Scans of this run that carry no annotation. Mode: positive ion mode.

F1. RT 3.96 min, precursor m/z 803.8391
>33%	229.155
8-33%	215.141 230.157 328.223 637.283 793.414 798.328
<8%	136.073 276.150 279.132 409.208 414.196 438.206 455.177 495.277 583.228 584.219 621.367 663.865 693.822 699.259 712.306 725.895 761.773 766.451 773.358 786.139 788.386 792.849 796.120 796.409 801.347 801.425 801.897 802.090 802.224

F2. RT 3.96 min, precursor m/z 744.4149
>33%	744.417
8-33%	173.088 302.165 558.290 685.873 694.898 741.365 742.374
<8%	86.096 187.108 201.126 204.084 215.105 343.162 345.159 352.170 359.207 359.667 418.834 474.230 474.261 588.668 619.844 628.362 655.771 671.705 693.376 696.343 710.299 717.848 724.115 727.688 733.157 735.911 741.963 742.748

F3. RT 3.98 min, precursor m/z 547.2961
>33%	201.123 229.118 326.207
8-33%	115.967 120.079 129.102 132.078 133.083 159.094 187.108 198.173 199.179 202.129 230.116 242.148 276.132 284.140 297.163 307.118 316.135 332.070 404.164 411.167 413.201 417.948 431.217 442.668 446.276 465.777 471.516 471.699 481.564 490.268 506.897 509.243 514.308

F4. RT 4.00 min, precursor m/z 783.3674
>33%	183.150 211.142 369.139 415.233 416.234 466.193
8-33%	101.073 205.105 318.181 319.175 370.139 438.204 551.281 579.276 580.272
<8%	84.042 173.091 185.166 201.122 204.091 244.097 260.115 263.130 282.215 341.146 378.172 417.230 441.308 467.185 468.187 483.253 699.847 727.015 728.997 733.347 781.414

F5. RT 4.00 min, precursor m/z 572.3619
>33%	199.180 227.174
8-33%	86.095 98.063 120.082 160.105 185.165 201.123 215.140 228.179 229.118 233.108 268.166 341.265 346.194 455.284
<8%	129.104 159.099 175.163 183.114 200.183 227.099 240.138 242.151 244.132 257.049 258.141 286.129 312.115 339.203 342.208 436.162 480.234 488.283 497.943 553.277

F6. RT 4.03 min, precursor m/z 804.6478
>33%	229.153
8-33%	159.074 230.159 257.128 330.142 355.165 391.711 437.254 444.181 459.267 473.214 488.217 553.268 558.780 568.310 615.312 621.362 622.378 623.787 655.400 672.342 697.290 699.267 732.589 772.366 772.430 773.043 776.940 778.570 779.866 796.438 800.395 801.328 801.399 802.117 802.424

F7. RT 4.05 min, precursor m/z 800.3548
>33%	229.154
8-33%	136.076 230.156 574.236 583.235 682.349 770.344 797.331 798.083 798.329 798.390 798.645
<8%	166.084 170.139 211.142 215.139 243.173 279.141 298.173 315.170 340.144 360.163 454.196 458.175 584.235 601.265 665.019 685.699 688.346 692.663 700.269 726.492 759.774 762.376 788.399 798.277

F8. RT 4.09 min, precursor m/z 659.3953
>33%	201.123 314.207
8-33%	86.097 120.083 123.063 129.104 136.073 145.098 159.092 167.119 171.109 173.128 187.070 187.104 203.123 211.142 227.178 229.119 231.169 233.110 235.122 269.183 276.163 342.199 346.196 349.151 371.179 376.186 379.701 399.300 415.232 427.286 429.232 524.200 561.710 626.743

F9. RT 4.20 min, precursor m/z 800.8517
>33%	229.154
8-33%	86.096 115.085 118.088 145.100 175.071 187.142 203.130 230.150 257.170 302.127 312.157 350.187 460.212 461.285 477.277 535.804 602.274 683.376 699.246 711.603 737.876 741.137 746.470 775.114 788.062 797.435 797.636 797.920 797.955 798.252 798.319 798.362 798.425 798.715 799.320

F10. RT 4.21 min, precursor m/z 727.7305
>33%	187.143 727.729
8-33%	215.138
<8%	86.097 155.082 156.073 166.100 188.142 199.185 203.100 230.076 265.118 330.158 330.201 349.148 371.249 375.171 397.194 436.773 442.253 444.205 461.776 462.230 538.740 549.609 556.853 599.680 626.302 651.614 656.683 677.401 684.622 694.044 713.345 721.734 722.433

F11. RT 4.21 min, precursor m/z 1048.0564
>33%	279.134
8-33%	280.147 366.134 378.346 544.276 796.637 835.428 1016.033 1048.050
<8%	310.173 356.690 457.261 536.320 557.299 658.856 721.051 774.737 784.462 786.156 846.544 848.148 876.472 896.400 906.442 909.469 910.912 930.071 943.901 949.498 958.829 975.046 979.823 1035.559 1038.763 1044.517 1046.019

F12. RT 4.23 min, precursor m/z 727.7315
>33%	187.144 215.137 727.729
8-33%	574.276
<8%	86.099 116.085 136.074 142.122 187.114 203.107 229.089 229.118 229.156 233.162 259.091 330.160 360.225 377.146 412.709 436.782 463.237 475.242 517.230 593.373 621.313 624.323 636.635 637.356 657.362 667.223 679.673 694.061 695.193 711.382 712.397 721.375

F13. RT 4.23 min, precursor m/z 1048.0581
>33%	279.131
8-33%	280.135 600.816 835.429 836.431 937.982 1016.028
<8%	204.084 209.079 274.089 292.090 292.112 441.245 544.278 571.979 641.348 775.084 838.126 839.744 862.129 863.476 863.658 887.944 929.576 935.514 936.682 936.995 937.474 941.522 978.773 983.581 1006.392 1007.044 1027.230 1031.482 1044.907

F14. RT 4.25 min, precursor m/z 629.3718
>33%	173.091 189.123 290.171 428.247 526.310 526.807 527.314 535.313 535.814 561.826
8-33%	102.055 120.081 143.115 166.087 197.124 198.131 199.180 203.139 228.138 277.118 277.164 405.245 427.264 428.764 484.795 518.304 527.811 536.320 539.316 562.333 584.320 584.815 620.368 626.325 627.298 629.372

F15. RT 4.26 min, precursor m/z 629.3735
>33%	173.091 215.137 290.172 428.247 484.791 526.307 526.811 535.316 561.824
8-33%	119.090 120.081 129.104 189.123 200.139 203.137 228.134 390.132 425.245 427.260 428.747 469.760 485.289 514.307 527.321 527.828 535.811 536.316 553.313 562.326 562.834 566.597 572.236 609.373 620.367 620.871 626.965

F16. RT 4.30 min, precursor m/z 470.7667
>33%	86.099 173.127 197.129 225.124 237.136 263.147 294.139 379.231 384.204 402.229 419.237
8-33%	174.130 185.109 186.119 199.068 203.115 214.088 225.209 226.130 236.117 238.127 239.153 254.163 258.166 264.139 272.169 284.155 287.161 298.154 312.153 336.729 337.179 350.709 397.243 401.227 414.209

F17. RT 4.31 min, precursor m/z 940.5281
>33%	940.522
<8%	129.104 136.076 168.067 169.052 173.088 176.095 215.135 229.148 235.110 259.093 274.088 275.083 366.147 395.297 429.239 442.307 540.219 584.162 665.356 680.826 688.250 722.280 728.889 732.374 752.637 799.992 822.762 828.622 853.884 868.531 898.659 903.665 908.466 912.527 937.926

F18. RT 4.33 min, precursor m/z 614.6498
>33%	215.140 230.077
8-33%	120.083 159.090 167.983 202.083 216.142 243.150 244.133 301.152 343.165 400.189 486.262 488.266 584.242 585.328
<8%	86.098 87.055 129.105 174.093 184.068 187.109 226.117 249.167 287.104 315.167 323.192 326.131 383.168 400.233 459.822 464.806 497.198 555.348 555.904 601.250

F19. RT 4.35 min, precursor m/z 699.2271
>33%	106.064 201.124 229.118 242.150 333.092 342.202 350.119 359.229 470.259 583.343
8-33%	113.999 118.087 136.076 160.042 163.087 174.056 175.086 189.071 191.082 201.067 230.122 231.173 243.154 259.068 279.109 289.096 305.097 307.104 324.141 334.096 335.093 341.215 381.155 471.264 540.189 584.341

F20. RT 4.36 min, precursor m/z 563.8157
>33%	112.086 130.066 138.075 173.129 181.061 185.131 197.129 201.120 225.119 229.118 236.144 245.139 252.138 254.162 255.169 267.184 283.138 292.181 294.143 302.170 306.128 312.150 351.697 352.198 389.219 397.250 401.230 408.253 409.889 429.222 472.785 493.724 509.943 531.559 533.625 540.940

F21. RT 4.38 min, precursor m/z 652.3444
>33%	215.137
8-33%	120.079 129.092 136.081 166.084 200.136 201.125 226.119 228.176 243.132 246.129 287.094 326.187 335.255 342.204 343.164 354.241 400.184 400.224 429.263 430.992 449.236 456.277 479.742 486.264 504.128 507.299 515.283 519.734 519.991 553.592 575.548 586.325 587.322 630.521 646.331

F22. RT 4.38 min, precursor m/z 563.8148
>33%	118.087 284.155 302.170 312.154 351.700 379.232 397.247 425.241
8-33%	86.097 102.059 129.098 155.120 161.076 202.124 222.110 225.126 245.125 249.117 253.090 274.174 294.147 295.913 329.145 337.101 342.691 358.169 373.229 401.220 407.223 408.245 409.182 445.845 450.190 463.215 518.205 560.141

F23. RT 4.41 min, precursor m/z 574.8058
>33%	574.803
8-33%	525.269 525.779
<8%	120.086 153.063 171.075 201.124 204.106 276.123 278.186 290.702 312.156 351.711 395.921 397.232 401.159 419.760 459.983 462.747 470.759 477.680 481.750 488.918 493.250 526.262 536.890 550.614 550.791 552.581 559.790 563.311 566.800 568.796 572.470

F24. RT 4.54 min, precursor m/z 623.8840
>33%	622.029
8-33%	187.144
<8%	215.136

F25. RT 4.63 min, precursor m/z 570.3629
>33%	215.137
8-33%	120.080 167.122 170.132 184.075 229.150 233.167 239.092 243.152 261.154 294.145 336.226 339.208 342.201 373.189 382.253 392.756 405.188 425.273 426.271 457.308 465.511 507.502 568.373 570.357
<8%	84.081 216.141 226.112 229.117 396.237 437.288 449.290 466.776 516.835 550.279 557.310

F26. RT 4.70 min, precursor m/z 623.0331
>33%	540.010 623.035
8-33%	86.097 158.971 185.053 185.161 209.167 242.184 250.120 265.116 266.988 274.931 276.176 288.927 290.006 290.924 308.935 311.949 316.940 337.122 343.126 371.968 393.971 395.970 424.258 455.979 476.012 476.069 477.995 478.994 490.087 496.012 502.804 522.658 558.010 591.787

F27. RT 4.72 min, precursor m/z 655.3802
>33%	86.098 212.100 359.178 442.264 458.244 472.260 571.323
8-33%	116.069 136.076 141.101 201.140 227.175 229.150 230.156 246.088 325.189 326.194 341.223 360.173 427.234 440.286 443.263 444.258 454.333 460.228 462.293 488.069 490.785 554.235 554.293 555.350 572.327 622.348 623.369 623.468 652.044

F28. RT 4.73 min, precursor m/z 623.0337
>33%	540.006 623.031
8-33%	101.074 123.995 127.011 159.089 187.072 193.061 215.133 227.127 248.974 326.991 351.955 366.174 379.196 393.964 395.002 413.983 415.966 454.988 455.985 474.895 475.989 477.983 481.213 483.237 492.289 493.997 529.193 539.377 541.007 544.301 558.016 602.019 609.491 615.361

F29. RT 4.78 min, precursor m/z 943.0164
>33%	140.061 159.093 166.084 173.132 215.141 249.118 300.197 310.148 316.124 366.132 380.173 413.168 421.486 484.041 546.297 629.282 671.334 746.122 771.863 774.432 779.495 844.447 849.450 876.065 880.782 889.839 890.975 892.000 896.986 902.336 910.715 923.142 939.504 940.549 940.873 940.923

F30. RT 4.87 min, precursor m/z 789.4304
>33%	229.152
8-33%	136.079 230.158 458.236 459.240 486.237 487.243 668.371 682.360
<8%	184.074 187.105 216.148 217.121 234.106 326.312 345.154 373.151 373.189 404.761 423.762 564.301 602.521 650.351 660.834 664.878 679.730 683.372 694.756 725.015 739.990 743.249 753.141 759.078 765.128 781.863 784.982

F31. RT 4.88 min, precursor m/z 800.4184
>33%	229.154
8-33%	146.099 215.110 230.163 235.153 373.150 438.237 458.235 682.355 758.880 766.586 796.927 798.692 800.410
<8%	136.074 159.093 184.072 187.140 213.091 227.172 321.139 339.282 459.248 487.919 582.138 595.223 602.849 621.279 649.018 681.437 705.873 727.319 734.809 749.716 762.377 798.337

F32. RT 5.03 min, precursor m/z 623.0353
>33%	540.008 623.030
8-33%	105.982 110.072 120.085 185.947 203.080 203.991 205.016 215.141 227.984 230.087 258.160 260.146 272.941 274.136 274.937 287.946 289.948 303.158 329.834 342.387 384.171 394.187 413.970 434.985 435.974 442.313 455.996 456.795 475.995 477.994 490.364 512.785 541.008 558.010

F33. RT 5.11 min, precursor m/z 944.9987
>33%	195.098 229.168 279.143 341.302 417.192 426.906 498.343 604.303 614.014 641.644 659.235 704.954 739.757 740.753 754.778 764.761 783.736 809.289 809.392 810.189 822.149 826.294 843.643 847.827 852.850 856.492 921.747 940.580 941.515 942.346

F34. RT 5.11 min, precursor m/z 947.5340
>33%	943.994
8-33%	782.229 944.992 947.528
<8%	171.111 229.159 233.106 365.143 394.265 406.221 408.290 444.217 502.302 550.365 605.653 605.822 680.039 737.270 773.309 807.605 807.733 810.685 816.837 837.476 839.281 845.638 869.832 880.518 897.155 911.112 920.725 944.117 945.036 945.522 945.841 945.987

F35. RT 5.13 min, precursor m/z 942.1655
>33%	165.096 193.109 215.141 247.122 274.096 322.135 342.207 450.265 451.242 457.318 505.348 563.313 563.350 565.320 595.642 631.872 636.821 651.354 693.826 701.831 722.244 737.900 758.820 761.221 764.062 775.467 851.946 874.448 883.160 888.553 894.580 906.582 937.435 937.509 938.916 939.417

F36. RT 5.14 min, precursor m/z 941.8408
>33%	263.235 437.153 450.242 662.385 670.917 855.392 938.729 939.154 939.842
8-33%	197.126 325.172 386.172 451.251 452.904 563.317 592.896 644.027 714.407 716.454 725.252 756.620 757.388 776.491 777.690 783.198 796.935 803.041 818.463 830.815 850.381 884.127 901.881 920.366 925.340 936.078 938.892

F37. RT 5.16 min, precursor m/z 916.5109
>33%	159.094 190.052 199.104 201.102 300.172 306.144 317.125 419.227 430.697 588.203 670.382 689.400 698.865 706.943 737.382 739.425 754.439 755.426 756.538 782.478 788.486 796.538 822.043 836.965 845.057 854.825 857.466 857.515 859.064 882.716 902.139 907.032 907.521 909.260 912.804 914.644

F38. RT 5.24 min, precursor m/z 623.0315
>33%	540.010 623.031
8-33%	125.990 151.048 206.020 235.119 309.949 343.211 351.827 352.223 374.940 390.174 413.973 475.985 477.988 507.214 541.011 548.897 558.019 598.928
<8%	120.082 129.126 201.128 255.144 291.935 318.178 349.957 355.019 374.026 391.976 395.975 451.519 457.998 542.002 559.257 612.081

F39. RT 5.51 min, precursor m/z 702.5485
>33%	184.072 339.290
8-33%	97.068 132.096 159.103 185.076 235.240 244.150 249.216 261.113 279.109 337.273 340.296 364.260 539.902 554.619 558.139 561.521 562.532 563.362 563.531 596.219 623.111 638.207 644.010 702.539
<8%	125.001 279.267 310.135 367.175 412.714 587.942 642.740 650.945 660.022 699.875

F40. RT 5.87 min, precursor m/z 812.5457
>33%	184.072
8-33%	148.125 187.140 326.170 624.503 625.520 627.531 628.528
<8%	129.112 233.059 265.113 300.081 314.132 336.153 341.298 354.289 367.212 381.812 389.298 428.227 452.955 470.776 476.820 480.232 504.201 512.029 629.563 630.082 641.313 649.214 718.109 719.874 736.333 765.426 810.188 810.365

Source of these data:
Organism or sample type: Homo sapiens
Mass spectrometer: maXis
Study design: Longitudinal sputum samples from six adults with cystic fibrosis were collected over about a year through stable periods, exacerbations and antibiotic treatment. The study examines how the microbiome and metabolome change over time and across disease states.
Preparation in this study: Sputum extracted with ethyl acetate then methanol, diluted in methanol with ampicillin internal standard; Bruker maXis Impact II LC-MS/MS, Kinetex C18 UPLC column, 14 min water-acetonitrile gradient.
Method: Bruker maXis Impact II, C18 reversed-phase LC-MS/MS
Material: sputum
Extract: ethyl acetate and methanol
Clinical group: cystic fibrosis
Study: Longitudinal CF Sputum Samples
